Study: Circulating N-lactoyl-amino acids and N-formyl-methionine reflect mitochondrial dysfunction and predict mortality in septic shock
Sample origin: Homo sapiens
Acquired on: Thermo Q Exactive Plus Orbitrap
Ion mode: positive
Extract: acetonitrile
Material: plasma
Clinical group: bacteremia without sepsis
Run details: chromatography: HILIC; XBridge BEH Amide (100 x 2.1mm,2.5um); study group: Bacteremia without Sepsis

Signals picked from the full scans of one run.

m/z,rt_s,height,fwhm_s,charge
73.078,293,1.5e5,6,-
217.118,293,1.5e5,5,-
186.076,293,1.3e5,6,-
279.134,293,9.6e4,11,-
96.081,293,8.3e4,6,-
111.055,293,5.6e4,14,-
413.192,294,7.6e5,5,-
167.049,294,5.7e5,7,-
130.050,294,5.5e5,6,-
108.011,294,5.5e5,7,-
158.081,294,4.6e5,5,-
493.130,294,4.5e5,5,-
196.072,294,4.2e5,5,-
104.082,294,3.4e5,9,-
143.049,294,3.0e5,6,-
188.128,294,2.2e5,5,-
775.073,294,2.1e5,5,-
98.035,294,2.0e5,9,-
120.102,294,1.9e5,6,-
127.019,294,1.8e5,5,-
850.143,294,1.8e5,5,-
454.601,294,1.6e5,5,-
763.318,294,1.4e5,11,-
99.067,294,1.4e5,6,-
208.064,294,1.3e5,4,-
156.077,294,1.3e5,13,-
176.092,294,1.1e5,8,-
578.132,294,8.5e4,5,-
85.028,295,1.2e6,5,-
251.037,295,1.1e6,5,-
145.134,295,8.1e5,6,-
398.033,295,7.7e5,5,-
523.048,295,7.6e5,6,-
773.077,295,7.1e5,5,-
137.071,295,3.9e5,4,-
294.154,295,3.4e5,7,-
127.021,295,3.3e5,6,-
273.018,295,2.6e5,5,-
218.092,295,2.6e5,5,-
300.175,295,2.5e5,6,-
184.091,295,1.9e5,7,-
198.073,295,1.5e5,6,-
146.093,295,1.1e5,11,-
128.107,295,1.1e5,8,-
181.053,295,6.8e4,14,-
652.338,297,9.8e5,5,1
114.055,297,5.6e5,7,-
204.156,297,4.9e5,8,-
170.042,297,3.8e5,6,-
316.137,297,3.5e5,11,-
420.015,297,3.0e5,6,-
322.157,297,1.8e5,10,-
747.110,297,1.6e5,6,-
132.066,297,1.5e5,8,-
872.124,297,1.4e5,5,-
202.144,297,1.2e5,5,-
381.105,297,1.1e5,7,-
123.055,297,7.0e4,16,-
154.047,298,3.9e5,5,-
141.066,299,1.0e6,6,-
145.050,299,1.0e6,8,-
167.031,299,9.9e5,8,-
144.102,299,8.6e5,6,-
102.091,299,6.3e5,8,-
229.124,299,6.3e5,9,-
242.079,299,5.8e5,5,-
100.112,299,4.0e5,8,-
208.139,299,2.0e5,5,-
185.960,299,1.9e5,8,-
644.077,299,1.7e5,7,-
441.997,299,1.4e5,8,-
147.121,299,9.8e4,5,-
196.023,300,5.0e5,8,-
230.152,300,4.4e5,5,-
613.267,300,2.4e5,6,-
350.049,300,2.0e5,7,-
126.055,300,1.2e5,5,-
97.040,300,1.0e5,14,-
95.060,301,8.1e5,6,-
167.074,301,7.5e5,9,-
251.136,301,6.9e5,7,-
204.026,301,6.2e5,6,-
204.090,301,3.6e5,10,-
163.048,301,3.3e5,6,-
519.062,301,3.2e5,6,-
316.982,301,2.8e5,9,-
174.112,301,1.9e5,14,-
457.182,301,1.7e5,7,-
347.095,301,1.3e5,15,-
126.091,301,1.2e5,13,-
529.294,301,9.7e4,6,-
175.108,302,1.2e6,6,-
372.066,302,1.1e6,7,-
195.074,302,1.0e6,5,-
440.139,302,9.9e5,6,1
564.286,302,8.4e5,5,-
231.134,302,8.0e5,5,-
140.068,302,7.7e5,6,-
433.237,302,7.2e5,7,1
197.090,302,5.6e5,5,-
204.030,302,4.7e5,6,-
293.056,302,4.6e5,6,-
212.103,302,4.3e5,3,-
503.114,302,3.3e5,8,-
359.124,302,3.0e5,20,-
208.094,302,3.0e5,3,-
284.149,302,2.7e5,8,-
374.035,302,2.1e5,9,-
501.199,302,2.1e5,10,-
430.161,302,2.1e5,12,-
221.025,302,2.0e5,14,-
295.001,302,1.8e5,9,-
288.086,302,1.8e5,7,-
171.981,302,1.4e5,9,-
201.044,302,1.3e5,36,-
164.128,304,5.2e5,10,-
209.062,304,5.1e5,7,-
157.097,304,4.2e5,10,-
189.087,304,3.1e5,5,-
145.108,304,3.0e5,9,-
227.064,304,2.7e5,5,-
304.150,304,2.5e5,5,-
408.074,304,2.4e5,7,-
142.086,304,2.0e5,7,-
286.101,304,2.0e5,5,-
288.155,304,1.6e5,5,-
145.097,305,7.0e5,7,-
177.087,305,4.8e5,9,-
158.081,305,3.8e5,6,-
98.060,305,2.4e5,14,-
129.066,305,2.0e5,21,-
150.000,305,1.8e5,6,-
388.133,305,1.7e5,8,-
71.073,305,1.3e5,5,-
256.300,305,8.3e4,27,-
397.122,306,9.5e5,16,-
418.133,306,9.0e5,9,1
182.048,306,8.9e5,9,-
395.156,306,8.3e5,14,-
118.123,306,7.5e5,10,-
142.069,306,7.2e5,3,-
116.086,306,3.5e5,10,-
227.083,306,3.0e5,14,-
456.110,306,2.8e5,14,-
187.071,306,2.7e5,6,-
123.044,306,2.5e5,10,-
408.096,306,2.4e5,3,-
359.135,306,2.0e5,9,-
221.042,306,2.0e5,7,-
136.037,306,1.8e5,13,-
416.088,306,1.5e5,5,-
230.114,306,1.4e5,9,-
224.043,306,1.1e5,12,-
547.103,306,8.5e4,10,-
478.089,307,1.0e6,8,1
243.095,307,7.7e5,6,-
169.058,307,7.0e5,5,-
290.136,307,4.9e5,5,-
86.060,307,4.8e5,7,-
254.139,307,4.5e5,6,-
246.091,307,4.5e5,7,-
261.088,307,4.2e5,14,-
221.063,307,3.9e5,15,-
504.207,307,3.5e5,5,-
497.120,307,2.6e5,5,-
182.092,307,1.6e5,19,-
281.068,307,1.1e5,7,-
300.175,307,1.1e5,8,-
394.153,307,9.6e4,13,-
146.980,307,9.5e4,10,-
264.570,307,9.4e4,7,-
240.095,308,7.6e5,5,-
155.043,308,6.8e5,5,-
203.063,308,6.6e5,14,-
209.063,308,6.5e5,13,-
509.163,308,6.5e5,5,-
150.077,308,5.9e5,6,-
147.076,308,5.7e5,10,-
194.118,308,5.3e5,26,1
221.113,308,5.1e5,6,-
438.096,308,4.9e5,7,-
209.083,308,4.8e5,10,-
186.076,308,4.4e5,6,-
220.118,308,4.1e5,5,-
218.114,308,3.7e5,5,-
294.155,308,3.3e5,10,-
280.104,308,3.3e5,5,-
138.055,308,3.2e5,8,-
300.130,308,3.1e5,5,-
201.087,308,3.1e5,7,-
239.106,308,2.9e5,10,-
319.107,308,2.8e5,5,-
126.055,308,2.8e5,6,-
142.063,308,2.5e5,5,-
390.105,308,1.9e5,15,-
275.081,308,1.7e5,8,-
203.068,308,1.4e5,13,-
168.066,308,1.2e5,6,-
283.116,308,1.2e5,7,-
178.071,308,1.1e5,7,-
241.093,308,1.1e5,8,-
227.045,308,1.1e5,14,-
572.235,308,9.9e4,8,-
207.097,308,8.0e4,5,-
96.922,308,7.4e4,8,-
98.071,308,7.4e4,18,-
113.071,308,6.8e4,16,-
225.047,309,1.2e6,15,-
115.050,309,1.1e6,3,-
136.076,309,8.7e5,10,-
117.068,309,8.5e5,10,-
165.055,309,7.6e5,12,1
271.075,309,7.1e5,10,1
391.101,309,5.9e5,16,-
396.150,309,5.5e5,9,-
245.150,309,5.5e5,17,1
177.033,309,4.2e5,3,-
454.601,309,4.1e5,7,2
90.055,309,4.0e5,6,-
403.142,309,3.7e5,15,-
144.066,309,3.4e5,10,-
111.055,309,3.1e5,14,-
396.126,309,2.4e5,16,-
586.358,309,2.2e5,5,-
203.103,309,2.1e5,14,-
339.038,309,1.8e5,9,-
331.128,309,1.8e5,8,-
160.061,309,1.7e5,8,-
392.166,309,1.6e5,7,-
226.116,309,1.6e5,6,-
224.113,309,1.6e5,12,-
207.066,309,1.5e5,13,-
380.095,309,1.2e5,7,-
150.086,309,1.2e5,8,-
187.079,309,1.1e5,8,-
409.112,309,1.1e5,8,-
184.072,309,1.1e5,6,-
541.083,309,1.1e5,7,-
96.044,309,9.5e4,12,-
90.091,309,7.8e4,19,-
95.049,309,6.8e4,6,-
179.043,309,6.7e4,7,-
161.092,310,1.2e6,6,-
89.042,310,9.0e5,7,-
318.131,310,7.8e5,5,-
162.076,310,6.8e5,13,-
390.085,310,6.6e5,5,-
163.060,310,6.5e5,7,-
317.056,310,6.3e5,12,1
151.070,310,6.3e5,8,-
517.063,310,5.0e5,3,-
97.028,310,4.9e5,9,-
102.045,310,4.5e5,7,-
127.039,310,4.5e5,9,-
150.058,310,4.2e5,9,-
168.096,310,4.1e5,9,-
130.050,310,3.9e5,17,-
203.114,310,3.3e5,9,-
175.071,310,3.1e5,5,-
412.067,310,3.1e5,3,-
169.080,310,3.0e5,7,-
246.145,310,2.5e5,5,-
174.087,310,2.2e5,19,-
109.029,310,2.1e5,7,-
430.106,310,2.1e5,5,-
81.045,310,2.0e5,15,-
214.053,310,1.9e5,3,-
375.139,310,1.8e5,6,-
365.105,310,1.7e5,10,-
591.313,310,1.7e5,7,-
242.068,310,1.7e5,10,-
390.139,310,1.7e5,12,-
158.045,310,1.7e5,5,-
438.588,310,1.6e5,8,-
216.098,310,1.6e5,6,-
119.049,310,1.5e5,9,-
210.078,310,1.5e5,13,-
185.103,310,1.4e5,8,-
334.093,310,1.3e5,6,-
205.097,310,1.2e5,8,-
408.179,310,1.1e5,8,-
419.116,310,1.0e5,7,-
217.118,310,7.3e4,15,-
199.181,310,5.5e4,14,-
370.064,312,1.0e6,5,-
315.081,312,7.7e5,5,-
269.074,312,5.7e5,6,-
463.157,312,5.4e5,6,-
799.843,312,3.4e5,5,-
120.081,312,3.3e5,8,-
794.887,312,3.1e5,5,-
291.118,312,2.2e5,6,-
85.040,312,2.0e5,104,-
188.071,312,1.7e5,5,-
188.092,312,1.7e5,14,-
273.108,312,1.4e5,7,-
202.955,312,1.0e5,12,-
98.097,312,9.6e4,5,-
235.071,312,8.8e4,5,-
208.970,312,8.2e4,9,-
525.121,312,7.5e4,10,-
132.066,313,8.4e5,7,-
74.060,313,4.5e5,8,-
281.113,313,4.1e5,3,-
246.170,313,3.6e5,6,-
254.088,313,3.3e5,6,-
431.221,313,2.5e5,7,-
88.039,313,2.1e5,6,-
116.107,313,2.1e5,8,-
281.164,313,2.1e5,5,-
195.038,313,2.0e5,5,-
529.139,313,1.9e5,6,-
214.118,313,1.8e5,9,-
313.100,313,1.5e5,7,-
144.982,313,1.3e5,20,-
337.142,313,1.2e5,19,-
273.101,313,1.2e5,5,-
415.132,313,1.0e5,8,-
145.061,313,9.1e4,9,-
105.068,313,8.1e4,7,-
180.069,313,6.9e4,6,-
126.091,313,6.5e4,14,-
197.053,314,9.0e5,9,-
440.139,314,8.1e5,5,-
80.948,314,5.8e5,10,-
330.118,314,4.3e5,5,-
285.116,314,2.4e5,6,-
307.026,314,2.2e5,8,-
283.140,314,2.1e5,5,-
254.100,314,1.9e5,5,-
175.119,314,1.4e5,26,-
431.166,314,9.9e4,6,-
330.098,314,9.5e4,5,-
187.108,314,9.3e4,14,-
232.118,314,7.1e4,6,-
306.030,314,6.0e4,7,-
146.092,315,5.5e5,6,-
366.116,315,3.9e5,6,-
190.107,315,3.6e5,7,-
202.069,315,2.3e5,7,-
208.118,315,1.6e5,6,-
313.046,315,1.6e5,11,-
208.088,315,1.2e5,7,-
386.125,315,1.0e5,5,-
457.169,316,1.2e6,4,-
302.121,316,1.1e6,4,-
413.142,316,8.0e5,5,-
308.141,316,7.4e5,4,-
127.050,316,7.3e5,6,-
344.134,316,6.4e5,6,-
280.091,316,6.2e5,5,-
271.092,316,4.9e5,5,-
240.061,316,4.7e5,5,-
128.071,316,4.6e5,8,-
350.154,316,4.5e5,5,-
191.103,316,4.1e5,6,-
156.077,316,4.1e5,16,-
132.077,316,3.8e5,6,-
229.088,316,3.6e5,4,-
343.064,316,3.1e5,6,-
636.344,316,2.6e5,5,1
147.113,316,2.5e5,9,-
202.082,316,2.1e5,5,-
249.085,316,1.7e5,14,-
265.105,316,1.1e5,6,-
224.095,316,1.1e5,15,-
112.051,316,1.1e5,13,-
235.025,316,8.6e4,5,-
136.062,316,8.1e4,12,-
161.038,316,6.9e4,5,-
139.098,316,5.7e4,6,-
134.081,317,1.2e6,6,1
191.018,317,6.3e5,5,-
334.139,317,4.9e5,5,-
245.161,317,2.9e5,6,-
252.143,317,2.3e5,7,2
110.071,317,2.3e5,7,-
258.109,317,2.2e5,5,-
503.279,317,1.5e5,5,-
358.222,317,1.5e5,6,-
227.102,317,1.4e5,17,-
227.139,317,1.2e5,7,-
287.070,317,8.5e4,5,-
226.155,317,7.3e4,6,-
243.134,317,7.1e4,8,-
103.050,317,4.9e4,6,-
73.076,317,4.8e4,7,-
172.097,317,4.8e4,8,-
114.092,319,1.2e6,9,1
592.317,319,7.1e5,5,1
267.120,319,5.5e5,6,-
122.085,319,4.9e5,5,-
194.102,319,1.8e5,6,-
228.098,319,1.0e5,5,-
97.040,319,7.7e4,20,-
87.045,319,6.7e4,9,-
295.129,320,1.2e6,4,-
122.086,320,9.1e5,4,-
215.139,320,6.7e5,20,1
212.999,320,5.9e5,6,-
